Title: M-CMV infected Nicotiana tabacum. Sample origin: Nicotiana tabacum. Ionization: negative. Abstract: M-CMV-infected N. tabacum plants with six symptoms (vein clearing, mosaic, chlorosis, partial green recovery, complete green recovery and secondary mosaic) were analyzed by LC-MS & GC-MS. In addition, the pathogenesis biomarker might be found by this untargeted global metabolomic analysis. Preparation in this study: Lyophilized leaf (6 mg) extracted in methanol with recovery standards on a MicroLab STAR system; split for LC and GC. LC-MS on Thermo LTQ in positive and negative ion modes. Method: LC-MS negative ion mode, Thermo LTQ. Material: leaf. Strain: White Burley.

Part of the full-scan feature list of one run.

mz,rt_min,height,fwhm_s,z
494.8,4.87,5.5e2,4,-
482.4,4.88,4.1e3,2,-
412.4,4.88,9.0e2,9,-
568.2,4.88,7.2e2,5,-
196.1,4.88,6.9e2,13,-
599.3,4.88,6.6e2,8,-
740.7,4.88,6.0e2,16,-
990.4,4.88,5.9e2,5,-
733.4,4.88,5.7e2,3,-
659.2,4.88,5.7e2,6,-
588.9,4.89,2.1e3,2,-
413.3,4.89,1.9e3,3,-
603.1,4.89,1.3e3,2,1
561.3,4.89,1.1e3,4,-
611.3,4.89,7.9e2,12,-
441.4,4.89,7.0e2,10,1
643.0,4.89,6.8e2,3,-
489.3,4.89,6.7e2,3,-
374.2,4.89,6.1e2,6,-
794.3,4.89,5.8e2,5,-
259.2,4.89,5.5e2,29,-
508.5,4.89,5.1e2,3,-
254.7,4.89,2.5e3,3,-
445.3,4.89,1.4e3,2,-
379.5,4.89,1.3e3,2,-
96.1,4.89,1.2e3,10,-
317.4,4.89,1.2e3,5,-
372.6,4.89,1.0e3,12,-
694.5,4.89,7.8e2,3,-
789.5,4.89,7.7e2,4,-
459.3,4.89,7.6e2,6,-
602.5,4.89,7.3e2,3,-
660.4,4.89,6.6e2,5,-
477.4,4.89,5.8e2,17,-
604.7,4.89,5.1e2,3,-
315.3,4.90,2.7e3,2,1
382.2,4.90,2.4e3,2,-
273.0,4.90,1.5e3,5,-
698.3,4.90,8.1e2,5,-
320.2,4.90,7.9e2,6,-
584.5,4.90,7.0e2,4,-
705.8,4.90,6.7e2,6,-
615.2,4.90,6.0e2,7,-
246.2,4.90,5.3e2,10,-
381.3,4.91,4.6e3,3,-
645.4,4.91,1.9e3,4,1
703.5,4.91,9.9e2,7,-
453.3,4.91,8.5e2,4,-
449.5,4.91,6.3e2,6,-
289.2,4.91,5.7e2,8,-
401.1,4.92,3.8e3,3,-
667.5,4.92,3.6e3,5,1
264.5,4.92,2.1e3,3,-
411.4,4.92,1.4e3,6,-
619.1,4.92,6.5e2,6,-
448.6,4.92,5.9e2,2,-
489.1,4.92,5.7e2,2,-
693.0,4.92,5.4e2,4,-
801.4,4.93,2.1e3,3,-
759.3,4.93,1.9e3,3,1
440.5,4.93,1.4e3,7,-
630.4,4.93,1.2e3,6,-
689.5,4.93,8.7e2,6,1
82.4,4.93,8.1e2,2,-
450.5,4.93,8.1e2,9,-
522.3,4.93,7.9e2,5,-
566.4,4.93,7.6e2,5,-
461.3,4.93,7.1e2,3,-
366.4,4.93,6.6e2,2,-
732.5,4.93,5.8e2,10,-
576.4,4.93,5.8e2,2,-
277.3,4.94,4.5e3,2,1
435.4,4.94,4.0e3,4,1
344.5,4.94,2.1e3,2,-
525.4,4.94,1.7e3,2,1
282.3,4.94,9.2e2,12,-
626.6,4.94,7.6e2,11,-
550.5,4.94,7.3e2,6,-
210.1,4.94,6.9e2,16,-
540.6,4.94,6.3e2,6,-
579.6,4.94,5.9e2,9,-
322.4,4.94,5.1e2,6,-
715.2,4.94,3.4e3,2,1
263.2,4.94,2.0e3,2,-
86.1,4.94,9.9e2,26,-
364.6,4.94,7.7e2,4,-
142.1,4.94,7.1e2,16,-
622.6,4.94,7.1e2,13,-
541.4,4.94,6.9e2,4,-
585.4,4.94,6.5e2,12,-
729.6,4.94,6.0e2,5,-
628.6,4.94,5.8e2,13,-
792.4,4.94,5.7e2,4,-
625.0,4.94,5.3e2,10,-
703.0,4.94,5.2e2,12,-
287.3,4.95,3.0e3,2,-
144.3,4.95,2.2e3,29,-
334.8,4.95,2.0e3,5,-
775.3,4.95,1.2e3,4,-
389.1,4.95,1.0e3,5,-
238.3,4.95,9.3e2,11,-
643.5,4.95,7.7e2,7,-
110.1,4.95,6.3e2,50,-
542.7,4.95,6.1e2,4,-
638.5,4.95,5.4e2,3,-
265.1,4.96,2.6e3,2,-
481.1,4.96,7.2e2,3,-
388.3,4.96,7.1e2,10,-
565.1,4.96,6.2e2,7,-
544.7,4.96,5.8e2,4,-
594.5,4.96,5.8e2,5,-
674.0,4.96,5.4e2,3,-
553.3,4.96,5.4e2,4,-
583.2,4.96,5.2e2,6,-
373.1,4.97,2.0e3,5,-
519.1,4.97,1.2e3,5,-
714.2,4.97,9.1e2,8,-
206.5,4.97,7.9e2,4,-
592.4,4.97,7.3e2,5,-
750.6,4.97,7.0e2,5,-
514.8,4.97,6.4e2,3,-
577.4,4.97,6.0e2,10,-
336.4,4.97,5.7e2,7,-
657.4,4.97,5.7e2,11,-
837.8,4.97,5.1e2,6,-
236.1,4.97,1.9e3,2,-
231.1,4.97,1.1e3,23,-
272.5,4.97,9.8e2,8,-
563.4,4.97,9.8e2,8,-
562.5,4.97,9.4e2,2,-
487.2,4.97,5.6e2,3,-
659.7,4.97,5.3e2,3,-
106.3,4.98,1.6e3,17,-
595.4,4.98,9.7e2,8,-
771.6,4.98,9.6e2,6,-
498.6,4.98,7.1e2,7,-
618.5,4.98,6.8e2,5,-
666.5,4.98,6.7e2,19,-
380.4,4.98,6.4e2,4,-
753.5,4.98,6.2e2,14,-
352.3,4.98,5.9e2,4,-
586.5,4.99,1.2e3,4,-
587.4,4.99,1.1e3,11,-
573.4,4.99,1.0e3,15,-
520.3,4.99,8.5e2,10,-
593.3,4.99,8.2e2,10,-
656.4,4.99,8.1e2,4,-
705.3,4.99,6.1e2,4,-
785.4,4.99,5.4e2,3,-
560.5,4.99,5.2e2,2,-
390.3,4.99,5.0e2,6,-
330.3,5.00,1.0e3,7,-
376.4,5.00,9.9e2,9,-
625.6,5.00,9.0e2,9,-
324.5,5.00,8.2e2,4,-
611.6,5.00,7.9e2,5,-
819.6,5.00,7.0e2,4,-
623.5,5.00,6.6e2,9,-
779.4,5.00,6.0e2,5,-
745.2,5.00,6.0e2,4,-
453.2,5.00,5.3e2,3,-
468.5,5.00,5.2e2,5,-
793.3,5.01,1.3e3,4,-
772.7,5.01,7.8e2,2,-
803.5,5.01,7.6e2,12,-
873.0,5.01,6.4e2,4,-
507.5,5.01,2.5e3,2,1
373.2,5.01,2.3e3,6,-
713.2,5.01,7.9e2,9,-
597.3,5.01,6.7e2,13,-
639.6,5.01,6.0e2,3,-
665.0,5.02,1.3e3,2,-
710.4,5.02,1.2e3,2,-
640.7,5.02,9.8e2,8,1
648.6,5.02,8.0e2,9,-
614.5,5.02,7.8e2,8,-
584.6,5.02,7.4e2,5,-
456.5,5.02,7.0e2,14,-
562.4,5.02,6.7e2,9,-
510.4,5.02,5.9e2,4,-
617.4,5.02,5.9e2,16,-
820.7,5.02,5.8e2,5,-
217.2,5.02,5.6e2,4,-
858.6,5.02,5.2e2,8,-
273.2,5.03,2.7e3,2,-
393.2,5.03,2.6e3,4,-
111.2,5.03,2.3e3,4,-
557.4,5.03,1.7e3,6,1
379.3,5.03,1.7e3,4,-
527.4,5.03,1.3e3,7,1
649.5,5.03,1.3e3,5,1
465.3,5.03,1.2e3,9,-
384.4,5.03,8.7e2,10,-
684.3,5.03,8.3e2,4,-
805.5,5.03,8.1e2,5,-
718.8,5.03,6.0e2,9,-
766.8,5.03,5.1e2,4,-
672.4,5.03,5.1e2,2,-
365.3,5.04,4.5e3,2,-
307.4,5.04,4.3e3,2,-
